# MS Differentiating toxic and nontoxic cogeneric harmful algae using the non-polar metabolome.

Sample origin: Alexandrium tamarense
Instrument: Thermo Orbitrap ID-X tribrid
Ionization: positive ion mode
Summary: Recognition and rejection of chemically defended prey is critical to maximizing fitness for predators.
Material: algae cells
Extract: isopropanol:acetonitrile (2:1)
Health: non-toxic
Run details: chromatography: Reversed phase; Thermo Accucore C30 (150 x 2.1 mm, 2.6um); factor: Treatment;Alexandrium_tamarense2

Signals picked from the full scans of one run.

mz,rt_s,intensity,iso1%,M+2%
1014.833,408,2.7e6,61,19
914.745,408,1.7e6,74,-
766.656,408,1.5e6,69,-
913.632,408,1.5e6,54,23
1254.866,408,1.3e6,58,-
1000.796,408,1.1e6,58,-
848.698,408,9.3e5,57,-
836.734,408,9.0e5,-,-
1282.898,408,8.0e5,74,-
1034.839,408,7.0e5,-,-
792.672,408,5.7e5,-,-
1852.273,408,5.7e5,134,-
811.643,408,5.6e5,-,-
783.633,408,4.7e5,-,-
856.703,409,2.2e6,71,-
926.745,409,2.1e6,76,-
976.755,409,1.2e6,93,-
1149.757,409,9.9e5,-,-
874.714,409,8.9e5,-,-
1232.964,409,8.5e5,58,-
1020.822,409,7.3e5,75,-
436.342,409,6.1e5,-,-
776.640,409,5.8e5,43,-
782.630,409,5.5e5,-,-
786.640,409,5.0e5,-,-
887.568,410,4.2e6,65,-
1078.865,410,1.7e6,90,33
1170.818,410,1.4e6,83,-
955.700,410,1.1e6,57,32
822.719,410,8.7e5,64,-
960.754,410,6.2e5,-,-
458.420,410,5.0e5,-,-
954.813,410,4.7e5,71,-
1044.771,410,4.1e6,62,21
1064.849,410,2.8e6,67,24
392.288,410,1.6e6,-,-
976.760,410,1.4e6,79,-
579.535,410,1.4e6,41,-
640.588,410,1.1e6,51,-
1006.807,410,1.1e6,55,-
668.583,410,1.0e6,-,-
1008.765,410,9.8e5,69,-
1021.792,410,9.5e5,-,-
860.734,410,8.5e5,-,-
808.703,410,7.8e5,60,-
889.690,410,7.5e5,-,-
848.734,410,7.4e5,-,-
976.796,410,7.1e5,78,-
738.625,410,6.2e5,-,-
1090.865,410,5.9e5,81,-
764.640,411,2.1e6,45,59
1216.065,411,2.0e6,77,-
619.527,411,1.9e6,50,-
1211.110,411,1.0e6,82,-
1007.289,411,8.5e5,-,-
708.614,411,7.2e5,-,-
918.776,411,5.8e5,-,-
912.677,411,5.4e5,63,-
912.708,411,4.3e6,72,27
889.632,411,3.9e6,70,19
537.572,411,3.2e6,36,-
624.677,411,1.8e6,44,-
954.776,411,1.7e6,65,-
834.682,411,1.3e6,75,-
638.692,411,1.1e6,57,-
796.645,411,8.4e5,68,-
860.698,411,7.2e5,72,-
1024.854,411,6.8e5,76,-
940.708,411,5.8e5,-,-
732.614,411,5.8e5,-,-
956.734,412,2.2e6,78,-
1026.776,412,2.1e6,-,-
940.739,412,1.0e6,66,-
1070.787,412,1.0e6,93,-
796.703,412,9.9e5,43,-
770.687,412,8.7e5,-,-
1005.716,412,8.6e5,88,-
1028.790,412,6.1e5,-,-
1752.320,412,5.8e5,-,-
836.655,412,5.1e5,-,-
680.481,412,4.8e5,-,-
872.677,412,3.5e6,79,25
846.661,412,2.2e6,55,20
1801.335,412,1.5e6,116,86
910.750,412,1.2e6,61,-
1202.808,412,7.9e5,59,-
1851.350,413,2.2e6,139,93
870.740,413,1.8e6,48,-
1148.800,413,1.7e6,85,-
946.692,413,1.7e6,48,-
758.630,413,1.6e6,54,-
990.755,413,1.5e6,69,-
1178.865,413,1.2e6,76,-
875.717,413,7.2e5,-,-
1308.913,413,5.4e5,77,-
830.666,413,5.4e5,-,-
979.779,413,5.0e5,-,-
831.670,413,4.9e5,-,-
850.713,413,3.7e6,50,-
876.729,413,2.2e6,42,-
1749.303,413,1.5e6,112,76
1027.779,413,1.3e6,-,-
173.449,413,1.3e6,-,-
656.583,413,1.2e6,54,-
812.656,413,9.4e5,-,-
837.659,413,9.2e5,-,-
1125.795,413,8.9e5,-,-
553.519,413,8.8e5,-,-
976.739,413,7.2e5,69,-
1755.262,413,6.5e5,44,-
1026.812,413,6.5e5,84,-
881.685,413,5.2e5,-,-
930.776,413,4.8e5,-,-
902.745,414,1.5e6,62,-
640.624,414,8.7e5,-,-
920.792,414,7.8e5,-,-
967.815,414,7.2e5,-,-
886.713,414,6.6e5,48,-
694.598,414,6.6e5,-,-
751.562,414,5.1e5,-,-
842.687,414,5.0e5,-,-
1382.930,414,5.0e5,-,-
1040.828,414,4.8e5,-,-
820.645,415,3.2e6,65,19
837.601,415,3.0e6,58,-
883.722,415,2.8e6,-,-
830.687,415,2.2e6,67,-
808.645,415,1.7e6,59,-
952.796,415,1.5e6,80,-
961.769,415,1.5e6,-,-
928.739,415,1.0e6,62,46
826.714,415,8.6e5,56,-
872.734,415,7.8e5,42,-
966.812,415,7.0e5,-,-
570.546,415,7.0e5,-,-
900.765,415,6.3e5,76,-
906.775,415,6.3e5,-,-
957.795,415,5.1e5,-,-
849.738,415,5.1e5,-,-
955.721,415,5.0e5,-,-
726.661,415,5.0e5,-,-
855.669,415,4.9e5,-,-
933.795,415,4.9e5,-,-
1096.802,415,4.8e5,-,-
787.643,415,4.6e5,-,-
956.792,415,4.6e5,-,-
908.734,415,3.5e6,47,-
1002.812,415,2.3e6,61,-
890.687,415,1.8e6,63,-
1010.781,415,1.7e6,71,-
960.765,415,1.5e6,-,-
770.630,415,9.9e5,41,-
806.687,415,8.7e5,52,-
989.721,415,8.1e5,78,-
887.674,415,7.7e5,-,-
978.812,415,7.5e5,-,-
1166.865,415,5.6e5,-,-
992.828,415,5.2e5,-,-
938.723,416,8.7e5,-,-
954.718,416,5.1e5,-,-
1016.828,416,1.2e6,69,-
891.645,416,1.1e6,-,-
938.692,416,1.0e6,-,-
744.593,417,3.7e6,60,12
980.770,417,3.1e6,60,21
834.719,417,2.8e6,51,17
915.648,417,2.1e6,70,20
994.786,417,2.0e6,73,-
860.734,417,1.9e6,-,-
901.732,417,1.8e6,-,-
1178.917,417,1.1e6,94,39
886.745,417,9.2e5,-,-
1192.881,417,8.0e5,59,-
361.222,417,4.9e5,-,-
898.692,417,3.5e6,-,-
872.677,417,3.4e6,62,22
926.745,417,2.4e6,-,-
371.316,417,1.8e6,30,-
914.724,417,1.2e6,-,-
780.629,417,9.0e5,58,-
173.449,417,8.0e5,-,-
1116.880,417,7.7e5,-,-
1130.896,417,7.6e5,-,-
905.685,417,6.6e5,54,-
973.711,417,6.2e5,-,-
965.724,417,5.8e5,-,-
1044.802,418,4.0e6,80,30
982.750,418,3.0e6,82,-
810.719,418,1.7e6,43,-
1052.828,418,1.1e6,76,-
794.687,418,9.9e5,65,-
987.719,418,7.8e5,-,-
856.682,418,6.9e5,56,-
1066.844,418,6.5e5,86,-
1016.771,418,5.4e5,-,-
965.663,418,3.0e6,80,-
900.729,418,2.9e6,-,-
988.739,418,2.4e6,-,-
946.771,418,1.7e6,80,-
1008.793,418,1.7e6,-,-
768.672,418,1.0e6,46,-
900.699,418,9.2e5,-,-
966.746,418,7.5e5,-,-
1880.386,418,5.8e5,-,-
880.682,418,5.8e5,-,-
896.677,418,5.2e5,-,-
941.722,418,5.0e5,-,-
941.663,419,3.3e6,84,26
626.608,419,3.2e6,38,-
964.739,419,2.9e6,-,-
927.748,419,1.5e6,38,-
1218.948,419,1.3e6,81,-
976.817,419,7.8e5,65,-
972.707,419,7.6e5,-,-
923.765,419,6.8e5,-,-
631.564,419,6.8e5,-,-
797.649,419,5.3e5,-,-
931.701,419,4.9e5,60,-
958.750,419,4.1e6,72,-
862.692,419,3.3e6,74,29
948.786,419,2.1e6,47,28
1081.308,419,1.8e6,88,80
1016.849,419,1.2e6,74,-
890.724,419,9.6e5,-,-
950.745,419,9.4e5,-,-
746.630,419,8.1e5,67,-
1002.775,419,6.0e5,-,-
963.784,419,5.6e5,-,-
854.687,419,5.3e5,-,-
822.661,420,3.5e6,52,18
952.760,420,2.3e6,61,-
810.661,420,2.3e6,65,26
892.703,420,2.2e6,52,-
865.632,420,9.1e5,51,-
944.770,420,8.2e5,-,-
852.729,420,7.3e5,56,-
968.828,420,6.9e5,-,-
915.706,420,5.9e5,-,-
892.739,420,5.9e5,68,-
1753.334,420,5.5e5,96,97
1028.828,420,4.7e5,-,-
832.703,421,3.9e6,63,-
1068.820,421,2.1e6,60,-
848.676,421,1.6e6,-,-
992.791,421,1.1e6,67,-
1573.967,421,1.0e6,75,44
740.619,421,1.0e6,-,-
889.689,421,8.8e5,-,-
1042.805,421,8.7e5,75,-
892.797,421,8.4e5,-,-
916.797,421,8.3e5,70,-
813.659,421,8.2e5,51,-
986.781,421,6.9e5,94,-
864.729,421,5.7e5,-,-
882.776,421,5.0e5,-,-
910.750,421,3.6e6,64,-
695.561,421,1.5e6,45,-
734.630,421,1.3e6,41,-
758.630,421,9.7e5,-,-
863.616,421,5.6e5,-,-
682.598,421,5.5e5,-,-
808.703,422,4.3e6,46,14
712.588,422,4.2e6,43,-
858.718,422,3.6e6,-,-
878.781,422,2.0e6,51,17
846.661,422,1.9e6,63,-
902.781,422,1.5e6,74,-
940.721,422,1.2e6,-,-
929.615,422,1.1e6,57,-
893.800,422,8.8e5,-,-
1021.805,422,3.9e6,33,-
915.718,422,2.6e6,-,-
954.776,422,2.5e6,81,-
940.739,422,2.4e6,-,-
942.755,422,1.8e6,52,-
917.663,422,1.8e6,80,23
928.739,422,1.7e6,92,-
972.792,422,1.4e6,-,-
954.812,422,1.2e6,-,-
832.682,422,1.1e6,61,-
928.797,422,1.0e6,71,-
918.718,422,1.0e6,-,-
1158.818,422,1.0e6,93,33
914.745,422,9.8e5,64,-
953.800,422,9.7e5,-,-
1077.758,422,8.8e5,61,-
863.674,422,8.7e5,52,-
1831.381,422,8.5e5,130,100
1858.400,422,8.1e5,-,-
980.792,422,7.5e5,-,-
1805.364,422,5.2e5,126,-
1856.385,422,5.1e5,-,-
942.812,422,4.7e5,-,-
898.692,423,4.3e6,58,-
996.802,423,3.5e6,76,26
1014.755,423,1.5e6,81,-
892.651,423,1.3e6,-,-
888.764,423,8.1e5,-,-
1883.403,423,7.6e5,-,-
994.786,423,6.9e5,-,-
854.724,423,5.9e5,41,-
1907.411,423,5.0e5,-,-
967.679,423,4.2e6,75,32
990.754,423,3.9e6,73,-
882.698,423,3.1e6,62,20
784.645,423,2.6e6,58,22
1070.817,423,2.5e6,82,-
697.718,423,2.1e6,43,-
859.722,423,2.0e6,-,-
836.734,423,1.4e6,63,-
1004.828,423,1.3e6,74,-
902.745,423,1.0e6,-,-
876.729,423,1.0e6,-,-
978.812,423,9.4e5,72,-
988.796,423,7.9e5,76,-
863.753,423,7.7e5,37,-
815.675,423,6.8e5,59,-
966.812,423,6.0e5,-,-
1347.968,423,5.3e5,69,-
784.703,423,4.9e5,-,-
979.678,423,4.8e5,-,-
742.635,424,2.3e6,63,-
991.679,424,1.6e6,66,-
865.690,424,1.3e6,-,-
952.797,424,1.2e6,-,-
711.734,424,9.5e5,-,-
919.722,424,4.9e5,-,-
969.831,424,4.7e5,-,-
907.758,424,3.6e6,-,-
921.774,424,2.1e6,-,-
864.706,424,1.4e6,53,-
839.686,424,1.3e6,-,-
888.765,424,1.3e6,-,-
811.664,424,1.2e6,-,-
772.646,424,1.0e6,71,-
810.697,424,9.0e5,41,-
955.816,424,7.9e5,-,-
814.671,424,6.9e5,-,-
1054.844,424,5.1e5,-,-
931.816,424,4.7e5,-,-
1056.820,425,2.9e6,59,-
1050.785,425,2.5e6,70,25
841.632,425,1.6e6,51,-
716.619,425,1.1e6,45,-
1030.805,425,1.0e6,64,-
493.408,425,6.3e5,-,-
894.718,425,6.1e5,80,-
1130.808,425,5.5e5,99,-
1082.836,426,4.2e6,-,-
960.766,426,1.1e6,53,-
944.734,426,6.8e5,-,-
893.663,426,2.2e6,77,28
1155.327,426,1.7e6,100,92
986.772,426,1.1e6,-,-
862.713,426,9.2e5,73,-
946.807,426,6.2e5,81,-
973.827,426,4.8e5,-,-
916.739,427,2.7e6,59,-
860.734,427,1.6e6,-,-
696.614,427,1.0e6,71,-
1010.781,427,1.0e6,80,31
932.792,427,7.8e5,65,-
830.724,427,6.4e5,44,-
990.797,427,6.1e5,97,-
1083.821,427,5.5e5,-,-
964.797,427,4.8e5,80,-
760.645,427,3.1e6,50,15
1810.399,427,8.6e5,76,-
814.713,427,5.6e5,-,-
980.771,427,5.4e5,-,-
1096.833,427,4.6e5,-,-
904.760,428,3.0e6,57,12
950.723,428,2.8e6,79,-
878.745,428,2.6e6,60,14
642.603,428,2.0e6,42,-
854.745,428,1.8e6,44,-
994.786,428,1.1e6,87,-
1859.409,428,1.1e6,166,-
810.638,428,7.5e5,54,-
840.687,428,7.4e5,78,-
904.797,428,7.2e5,-,-
929.616,428,6.2e5,-,-
1341.079,428,5.8e5,92,-
993.694,428,4.3e6,70,31
834.719,428,2.2e6,52,-
932.735,428,1.3e6,-,-
1000.739,428,1.1e6,71,-
173.448,428,1.0e6,-,-
1909.427,428,1.0e6,137,-
1959.442,428,6.8e5,90,-
909.716,428,6.4e5,50,-
948.786,429,3.5e6,60,20
920.771,429,3.3e6,-,-
1016.770,429,3.3e6,69,-
1083.839,429,2.8e6,-,-
858.719,429,2.6e6,-,-
824.677,429,2.4e6,72,28
1018.864,429,1.7e6,55,28
748.645,429,1.7e6,49,-
1070.836,429,1.6e6,72,-
